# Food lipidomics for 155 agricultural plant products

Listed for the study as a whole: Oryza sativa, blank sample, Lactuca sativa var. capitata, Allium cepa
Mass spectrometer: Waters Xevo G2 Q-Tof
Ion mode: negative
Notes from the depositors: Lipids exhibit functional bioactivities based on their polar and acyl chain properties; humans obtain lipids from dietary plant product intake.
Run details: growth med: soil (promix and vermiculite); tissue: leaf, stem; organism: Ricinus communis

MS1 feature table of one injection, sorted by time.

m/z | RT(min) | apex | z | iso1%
837.5360 | 3.12 | 7.2e2 | - | -
797.4986 | 3.12 | 4.3e2 | 1 | 67
853.5423 | 3.13 | 7.4e2 | - | -
836.4987 | 3.13 | 3.0e2 | - | -
593.4126 | 3.14 | 4.7e2 | - | -
744.4819 | 3.15 | 4.3e2 | - | -
921.4752 | 3.15 | 3.1e2 | - | -
878.5010 | 3.15 | 2.7e2 | - | -
180.8427 | 3.16 | 7.7e2 | - | -
322.7183 | 3.16 | 3.6e2 | - | -
697.4284 | 3.16 | 3.5e2 | - | -
905.5365 | 3.16 | 3.4e2 | - | -
906.5282 | 3.16 | 3.1e2 | - | -
122.0367 | 3.16 | 2.7e2 | - | -
611.3930 | 3.17 | 7.9e2 | - | -
825.4951 | 3.17 | 3.9e2 | - | -
859.5405 | 3.18 | 4.0e2 | - | -
847.5555 | 3.18 | 3.9e2 | - | -
158.9784 | 3.20 | 7.8e2 | - | -
864.5526 | 3.21 | 2.3e2 | - | -
900.5990 | 3.21 | 2.0e2 | - | -
221.8417 | 3.22 | 5.0e2 | - | -
137.0069 | 3.24 | 3.1e2 | - | -
531.3694 | 3.25 | 7.1e2 | - | -
219.8483 | 3.25 | 6.1e2 | - | -
637.4292 | 3.29 | 8.1e2 | - | -
812.5454 | 3.29 | 6.9e2 | - | -
746.4880 | 3.29 | 2.3e2 | - | -
783.5230 | 3.29 | 2.3e2 | - | -
160.0513 | 3.31 | 2.2e2 | - | -
144.9243 | 3.32 | 4.0e2 | - | -
429.3505 | 3.32 | 3.0e2 | - | -
101.9332 | 3.34 | 4.1e2 | - | -
320.7159 | 3.34 | 3.7e2 | - | -
199.8074 | 3.34 | 3.7e2 | - | -
860.5016 | 3.34 | 3.5e2 | - | -
106.0414 | 3.34 | 2.4e2 | - | -
137.0357 | 3.35 | 4.7e2 | - | -
107.0243 | 3.35 | 2.7e2 | - | -
197.8111 | 3.36 | 7.0e2 | - | -
900.4872 | 3.36 | 3.9e2 | - | -
144.8795 | 3.36 | 3.7e2 | - | -
635.4577 | 3.41 | 7.7e2 | - | -
158.9746 | 3.41 | 5.1e2 | - | -
299.2005 | 3.41 | 4.1e2 | - | -
1187.8425 | 3.41 | 2.4e2 | - | -
197.8083 | 3.44 | 8.0e2 | - | -
969.5260 | 3.44 | 4.5e2 | - | -
134.8922 | 3.44 | 4.1e2 | - | -
886.5854 | 3.44 | 3.0e2 | - | -
134.0405 | 3.44 | 2.1e2 | - | -
997.5593 | 3.45 | 7.9e2 | - | -
867.5215 | 3.45 | 6.0e2 | - | -
142.8800 | 3.46 | 3.9e2 | - | -
123.0570 | 3.46 | 2.3e2 | - | -
974.5534 | 3.51 | 5.1e2 | - | -
1026.5820 | 3.51 | 2.5e2 | - | -
804.5058 | 3.55 | 5.7e2 | - | -
320.7116 | 3.55 | 4.5e2 | - | -
862.5870 | 3.58 | 3.4e2 | - | -
1051.5874 | 3.58 | 2.4e2 | - | -
324.7150 | 3.58 | 2.2e2 | - | -
109.0384 | 3.62 | 5.7e2 | - | -
684.4602 | 3.65 | 3.6e2 | - | -
794.5085 | 3.68 | 6.6e2 | - | -
299.1937 | 3.68 | 6.1e2 | - | -
975.5679 | 3.71 | 6.0e2 | - | -
682.4585 | 3.71 | 5.8e2 | - | -
839.5528 | 3.77 | 4.6e2 | - | -
786.5255 | 3.84 | 5.1e2 | - | -
485.2894 | 3.84 | 2.2e2 | - | -
771.5165 | 3.87 | 5.4e2 | - | -
299.1993 | 3.87 | 4.3e2 | - | -
845.4255 | 3.90 | 8.6e2 | - | -
889.3863 | 3.94 | 4.7e2 | - | -
277.2226 | 3.98 | 2.8e2 | - | -
142.8761 | 3.98 | 2.3e2 | - | -
1520.0808 | 4.01 | 2.7e2 | - | -
979.6029 | 4.07 | 7.2e2 | - | -
847.4462 | 4.07 | 5.0e2 | - | -
865.5519 | 4.11 | 3.8e2 | - | -
1441.0579 | 4.14 | 3.1e2 | - | -
726.5132 | 4.17 | 6.4e2 | - | -
1562.1367 | 4.17 | 4.3e2 | - | -
109.0412 | 4.17 | 4.1e2 | - | -
1464.0352 | 4.20 | 8.3e2 | 1 | 61
1528.0888 | 4.20 | 8.1e2 | - | -
1582.1233 | 4.20 | 7.4e2 | - | -
862.5687 | 4.23 | 3.6e2 | - | -
842.5809 | 4.27 | 6.9e2 | - | -
1498.0861 | 4.27 | 6.7e2 | 1 | 108
1501.1027 | 4.30 | 8.4e2 | - | -
1502.0816 | 4.30 | 3.4e2 | - | -
1492.0682 | 4.30 | 2.3e2 | - | -
1508.1155 | 4.32 | 6.4e2 | - | -
801.6037 | 4.32 | 5.8e2 | - | -
1586.1281 | 4.32 | 4.5e2 | - | -
781.6280 | 4.32 | 1.9e2 | - | -
846.5640 | 4.37 | 4.8e2 | - | -
299.1992 | 4.37 | 3.6e2 | - | -
144.8807 | 4.40 | 6.2e2 | - | -
852.5832 | 4.40 | 5.6e2 | - | -
924.5073 | 4.40 | 3.1e2 | - | -
943.6330 | 4.43 | 5.0e2 | - | -
992.6575 | 4.43 | 4.9e2 | - | -
815.5640 | 4.45 | 4.8e2 | - | -
792.5956 | 4.45 | 4.0e2 | - | -
182.8366 | 4.45 | 3.7e2 | - | -
322.7114 | 4.45 | 3.1e2 | - | -
1597.0283 | 4.45 | 2.5e2 | - | -
1024.5390 | 4.45 | 2.1e2 | - | -
971.5119 | 4.48 | 8.8e2 | - | -
950.5112 | 4.48 | 2.4e2 | - | -
1043.5481 | 4.48 | 2.0e2 | - | -
197.8080 | 4.51 | 4.5e2 | - | -
939.5444 | 4.51 | 3.2e2 | - | -
796.6053 | 4.53 | 6.3e2 | - | -
993.5168 | 4.53 | 5.4e2 | - | -
781.6151 | 4.53 | 4.2e2 | - | -
1031.5355 | 4.53 | 3.1e2 | - | -
1565.1801 | 4.55 | 4.1e2 | - | -
779.5775 | 4.57 | 7.9e2 | - | -
1011.5371 | 4.57 | 5.4e2 | 1 | 63
800.5468 | 4.59 | 7.5e2 | - | -
740.5363 | 4.59 | 3.9e2 | - | -
320.7182 | 4.59 | 2.9e2 | - | -
848.5812 | 4.62 | 7.6e2 | - | -
1528.1313 | 4.62 | 6.7e2 | - | -
795.5831 | 4.62 | 5.4e2 | - | -
872.6020 | 4.62 | 3.5e2 | - | -
834.5841 | 4.62 | 2.6e2 | - | -
670.4476 | 4.64 | 3.9e2 | - | -
982.6338 | 4.64 | 3.0e2 | - | -
933.4982 | 4.65 | 6.7e2 | 1 | 77
847.5831 | 4.65 | 6.5e2 | - | -
814.5579 | 4.65 | 5.5e2 | - | -
898.5801 | 4.65 | 4.1e2 | - | -
955.6077 | 4.65 | 3.9e2 | - | -
944.5737 | 4.65 | 3.5e2 | - | -
698.4893 | 4.65 | 2.9e2 | - | -
1591.1706 | 4.65 | 2.3e2 | - | -
685.4710 | 4.65 | 2.0e2 | - | -
946.6721 | 4.67 | 8.3e2 | - | -
693.4537 | 4.67 | 5.7e2 | - | -
858.6257 | 4.67 | 4.5e2 | - | -
868.6164 | 4.67 | 3.1e2 | - | -
947.6946 | 4.69 | 3.8e2 | - | -
148.0539 | 4.69 | 2.6e2 | - | -
915.5464 | 4.70 | 8.5e2 | - | -
730.5417 | 4.70 | 5.3e2 | - | -
993.6629 | 4.70 | 4.3e2 | - | -
320.7114 | 4.71 | 3.6e2 | - | -
101.9342 | 4.71 | 3.6e2 | - | -
673.4736 | 4.71 | 3.4e2 | - | -
1578.9739 | 4.71 | 2.1e2 | - | -
1017.5385 | 4.73 | 6.0e2 | 1 | 93
1002.5262 | 4.73 | 5.9e2 | - | -
764.6111 | 4.73 | 5.2e2 | - | -
776.6193 | 4.73 | 3.4e2 | - | -
1030.5439 | 4.73 | 3.4e2 | - | -
999.5320 | 4.73 | 2.8e2 | - | -
872.5604 | 4.73 | 2.1e2 | - | -
195.8120 | 4.75 | 6.6e2 | - | -
765.6196 | 4.75 | 6.1e2 | - | -
981.5133 | 4.75 | 3.6e2 | - | -
197.8084 | 4.76 | 8.3e2 | - | -
796.6025 | 4.76 | 5.9e2 | - | -
142.8823 | 4.76 | 4.2e2 | - | -
485.2785 | 4.76 | 2.1e2 | - | -
1008.6366 | 4.76 | 2.0e2 | - | -
903.5404 | 4.77 | 3.6e2 | - | -
687.4878 | 4.77 | 3.1e2 | - | -
199.8052 | 4.78 | 3.2e2 | - | -
698.4902 | 4.79 | 4.1e2 | - | -
219.8485 | 4.79 | 3.0e2 | - | -
691.4394 | 4.80 | 4.4e2 | - | -
941.5806 | 4.80 | 2.2e2 | - | -
124.0533 | 4.81 | 2.3e2 | - | -
913.6123 | 4.82 | 8.8e2 | - | -
899.6518 | 4.82 | 5.7e2 | 1 | 64
898.6707 | 4.82 | 5.4e2 | - | -
770.5592 | 4.82 | 4.4e2 | - | -
904.6507 | 4.82 | 3.0e2 | - | -
199.8098 | 4.82 | 1.9e2 | - | -
928.6362 | 4.84 | 8.8e2 | - | -
134.0373 | 4.84 | 5.2e2 | - | -
129.0195 | 4.84 | 2.1e2 | - | -
821.5600 | 4.85 | 4.6e2 | - | -
914.6287 | 4.85 | 4.0e2 | - | -
698.4746 | 4.85 | 3.2e2 | - | -
745.5561 | 4.86 | 5.4e2 | - | -
950.5393 | 4.86 | 2.0e2 | - | -
843.6098 | 4.87 | 4.7e2 | - | -
725.8950 | 4.87 | 3.5e2 | - | -
856.6042 | 4.87 | 6.3e2 | - | -
997.5185 | 4.87 | 5.7e2 | 1 | 79
781.6180 | 4.87 | 2.6e2 | - | -
800.5404 | 4.88 | 7.2e2 | - | -
826.5466 | 4.88 | 7.2e2 | - | -
197.8073 | 4.88 | 6.0e2 | - | -
691.5275 | 4.88 | 5.4e2 | 1 | 43
824.5448 | 4.88 | 4.9e2 | - | -
846.5894 | 4.88 | 4.6e2 | - | -
756.5537 | 4.88 | 3.1e2 | - | -
138.0187 | 4.88 | 2.3e2 | - | -
879.5482 | 4.88 | 2.2e2 | - | -
715.5137 | 4.88 | 3.6e2 | - | -
821.5760 | 4.89 | 6.4e2 | - | -
714.5009 | 4.89 | 3.2e2 | - | -
299.2577 | 4.89 | 3.2e2 | - | -
107.0241 | 4.89 | 2.6e2 | - | -
743.5570 | 4.89 | 5.6e2 | - | -
803.5602 | 4.89 | 4.6e2 | - | -
322.7117 | 4.89 | 4.1e2 | - | -
812.6397 | 4.89 | 3.6e2 | - | -
848.5813 | 4.89 | 3.4e2 | - | -
882.5596 | 4.89 | 2.6e2 | - | -
815.5876 | 4.89 | 4.8e2 | - | -
714.5182 | 4.89 | 3.5e2 | - | -
961.6948 | 4.90 | 8.0e2 | - | -
696.4722 | 4.90 | 5.4e2 | - | -
144.8821 | 4.90 | 5.2e2 | - | -
195.8109 | 4.90 | 3.7e2 | - | -
801.5483 | 4.90 | 3.4e2 | - | -
948.5878 | 4.90 | 2.9e2 | - | -
845.6150 | 4.90 | 8.2e2 | - | -
703.5699 | 4.90 | 5.0e2 | - | -
153.8704 | 4.90 | 2.7e2 | - | -
792.5253 | 4.90 | 2.4e2 | - | -
852.6006 | 4.90 | 2.2e2 | - | -
439.4155 | 4.91 | 6.3e2 | - | -
926.4870 | 4.91 | 4.3e2 | - | -
1003.5041 | 4.91 | 4.2e2 | - | -
824.5590 | 4.91 | 4.2e2 | - | -
142.8835 | 4.91 | 3.5e2 | - | -
697.4822 | 4.91 | 8.3e2 | - | -
822.5597 | 4.91 | 5.1e2 | - | -
1051.4941 | 4.91 | 2.8e2 | - | -
672.5865 | 4.91 | 2.4e2 | - | -
840.5713 | 4.92 | 8.3e2 | - | -
1049.4922 | 4.92 | 4.5e2 | - | -
817.5804 | 4.92 | 3.8e2 | - | -
835.6112 | 4.92 | 3.7e2 | - | -
746.5687 | 4.92 | 3.6e2 | - | -
843.6033 | 4.93 | 8.1e2 | - | -
997.5321 | 4.93 | 5.5e2 | - | -
121.0426 | 4.93 | 2.4e2 | - | -
1262.7359 | 4.93 | 2.3e2 | - | -
1050.4908 | 4.93 | 8.7e2 | - | -
109.0404 | 4.93 | 8.1e2 | - | -
694.4543 | 4.93 | 6.4e2 | - | -
939.5325 | 4.93 | 4.1e2 | - | -
855.6031 | 4.94 | 5.0e2 | - | -
779.5971 | 4.94 | 3.2e2 | - | -
929.6684 | 4.94 | 2.4e2 | - | -
925.4831 | 4.95 | 4.8e2 | - | -
789.6316 | 4.95 | 4.7e2 | - | -
199.8022 | 4.95 | 3.6e2 | - | -
947.5888 | 4.95 | 2.5e2 | - | -
894.5954 | 4.96 | 5.8e2 | - | -
871.6057 | 4.96 | 3.9e2 | - | -
974.5436 | 4.96 | 3.6e2 | - | -
956.6041 | 4.97 | 6.9e2 | - | -
811.6417 | 4.97 | 6.4e2 | - | -
847.5811 | 4.97 | 5.3e2 | - | -
799.6138 | 4.97 | 3.2e2 | - | -
870.6220 | 4.97 | 3.0e2 | - | -
119.0261 | 4.97 | 2.5e2 | - | -
1004.5107 | 4.97 | 2.2e2 | - | -
797.6284 | 4.97 | 7.3e2 | - | -
761.5677 | 4.97 | 4.6e2 | - | -
789.6162 | 4.98 | 4.8e2 | - | -
796.6305 | 4.99 | 7.9e2 | - | -
741.5460 | 4.99 | 3.7e2 | - | -
831.6039 | 5.00 | 7.5e2 | - | -
926.6779 | 5.00 | 7.3e2 | - | -
673.4873 | 5.00 | 6.9e2 | - | -
998.5257 | 5.00 | 5.3e2 | - | -
946.5840 | 5.00 | 2.8e2 | - | -
699.4944 | 5.02 | 5.8e2 | - | -
820.5655 | 5.02 | 4.7e2 | - | -
863.6570 | 5.02 | 2.4e2 | - | -
803.5903 | 5.02 | 8.8e2 | - | -
849.5926 | 5.02 | 8.0e2 | - | -
798.6235 | 5.02 | 7.8e2 | - | -
971.5315 | 5.02 | 5.4e2 | - | -
884.5793 | 5.02 | 3.4e2 | - | -
320.7179 | 5.02 | 3.3e2 | - | -
758.4676 | 5.02 | 3.6e2 | - | -
795.5513 | 5.02 | 3.4e2 | - | -
106.0399 | 5.02 | 2.7e2 | - | -
850.5950 | 5.03 | 8.2e2 | - | -
853.6087 | 5.03 | 4.7e2 | - | -
322.7120 | 5.03 | 4.6e2 | - | -
996.7020 | 5.03 | 4.5e2 | - | -
123.0548 | 5.03 | 3.5e2 | - | -
828.5650 | 5.03 | 5.5e2 | - | -
765.6000 | 5.03 | 3.8e2 | - | -
806.5819 | 5.03 | 3.6e2 | - | -
101.9350 | 5.03 | 1.9e2 | - | -
801.5549 | 5.04 | 3.9e2 | - | -
822.5811 | 5.04 | 6.2e2 | - | -
990.6539 | 5.04 | 4.7e2 | - | -
772.5886 | 5.04 | 3.3e2 | - | -
928.6320 | 5.04 | 3.2e2 | - | -
857.6019 | 5.04 | 3.2e2 | - | -
782.5675 | 5.04 | 6.4e2 | - | -
637.5061 | 5.04 | 4.3e2 | - | -
959.5099 | 5.04 | 2.3e2 | - | -
955.5345 | 5.05 | 8.7e2 | - | -
949.6219 | 5.05 | 3.1e2 | - | -
831.5945 | 5.05 | 7.9e2 | - | -
195.8065 | 5.05 | 6.9e2 | - | -
820.5479 | 5.06 | 5.9e2 | - | -
990.6354 | 5.06 | 4.4e2 | - | -
133.0407 | 5.06 | 3.2e2 | - | -
863.6335 | 5.06 | 2.9e2 | - | -
871.6300 | 5.06 | 2.7e2 | - | -
803.5640 | 5.06 | 7.8e2 | - | -
944.4996 | 5.06 | 6.4e2 | - | -
841.5761 | 5.06 | 3.4e2 | - | -
826.5410 | 5.06 | 2.8e2 | - | -
890.5577 | 5.07 | 5.5e2 | - | -
142.8819 | 5.07 | 3.8e2 | - | -
795.5570 | 5.07 | 3.7e2 | - | -
901.5531 | 5.07 | 3.4e2 | - | -
794.5434 | 5.07 | 3.2e2 | - | -
986.5197 | 5.07 | 2.6e2 | - | -
693.4432 | 5.07 | 8.6e2 | - | -
697.4848 | 5.07 | 8.0e2 | - | -
768.5656 | 5.07 | 3.3e2 | - | -
855.5907 | 5.07 | 2.7e2 | - | -
943.6311 | 5.07 | 2.0e2 | - | -
765.5943 | 5.07 | 7.4e2 | - | -
627.4754 | 5.07 | 4.4e2 | - | -
989.5368 | 5.07 | 2.1e2 | - | -
137.0071 | 5.07 | 2.1e2 | - | -
971.5250 | 5.08 | 8.1e2 | 1 | 78
180.8419 | 5.08 | 7.8e2 | - | -
867.6423 | 5.08 | 7.8e2 | - | -
845.6044 | 5.08 | 3.7e2 | - | -
182.8385 | 5.08 | 2.6e2 | - | -
956.5293 | 5.08 | 6.0e2 | - | -
828.5822 | 5.08 | 5.0e2 | - | -
134.0374 | 5.08 | 3.9e2 | - | -
148.0517 | 5.08 | 3.2e2 | - | -
884.5791 | 5.09 | 3.3e2 | - | -
734.4773 | 5.09 | 3.0e2 | - | -
918.5644 | 5.09 | 3.0e2 | - | -
849.5863 | 5.09 | 5.5e2 | - | -
767.6048 | 5.09 | 4.8e2 | - | -
803.5526 | 5.09 | 4.3e2 | - | -
320.7103 | 5.09 | 3.0e2 | - | -
993.5408 | 5.09 | 3.0e2 | - | -
767.5526 | 5.09 | 2.2e2 | - | -
822.5661 | 5.10 | 8.4e2 | - | -
696.4701 | 5.10 | 8.1e2 | - | -
760.6192 | 5.10 | 3.8e2 | - | -
886.6626 | 5.10 | 3.6e2 | 1 | 58
199.8024 | 5.10 | 3.6e2 | - | -
121.0390 | 5.10 | 3.4e2 | - | -
885.6395 | 5.10 | 5.7e2 | - | -
811.6476 | 5.10 | 5.1e2 | - | -
761.6115 | 5.10 | 2.7e2 | - | -
819.5569 | 5.10 | 8.8e2 | - | -
672.4720 | 5.10 | 8.7e2 | - | -
772.5867 | 5.10 | 5.8e2 | - | -
805.5729 | 5.10 | 3.7e2 | - | -
714.5112 | 5.10 | 2.5e2 | - | -
144.8811 | 5.11 | 8.0e2 | - | -
673.4728 | 5.11 | 7.1e2 | - | -
765.6067 | 5.11 | 6.0e2 | - | -
870.6584 | 5.11 | 5.3e2 | - | -
826.5765 | 5.11 | 3.9e2 | - | -
801.5551 | 5.11 | 3.1e2 | - | -
800.5394 | 5.11 | 5.8e2 | - | -
697.4697 | 5.12 | 8.8e2 | - | -
299.2019 | 5.12 | 5.6e2 | - | -
696.4581 | 5.12 | 5.1e2 | - | -
124.0519 | 5.12 | 3.4e2 | - | -
828.5837 | 5.13 | 7.6e2 | - | -
820.5451 | 5.13 | 6.5e2 | - | -
776.6216 | 5.13 | 5.6e2 | - | -
792.6337 | 5.13 | 5.1e2 | - | -
821.5678 | 5.13 | 4.5e2 | - | -
537.4833 | 5.13 | 3.5e2 | - | -
1021.5058 | 5.13 | 2.8e2 | - | -
804.5793 | 5.13 | 7.5e2 | - | -
951.5121 | 5.13 | 5.7e2 | - | -
854.6014 | 5.13 | 4.4e2 | - | -
723.5266 | 5.13 | 3.8e2 | - | -
101.9339 | 5.13 | 2.0e2 | - | -
971.5214 | 5.13 | 7.2e2 | 1 | 54
860.6192 | 5.13 | 5.8e2 | - | -
699.5012 | 5.13 | 4.9e2 | 1 | 38
611.5679 | 5.13 | 3.1e2 | - | -
955.5089 | 5.13 | 2.6e2 | - | -
859.6220 | 5.14 | 6.2e2 | - | -
831.6001 | 5.14 | 5.6e2 | - | -
102.9337 | 5.14 | 2.5e2 | - | -
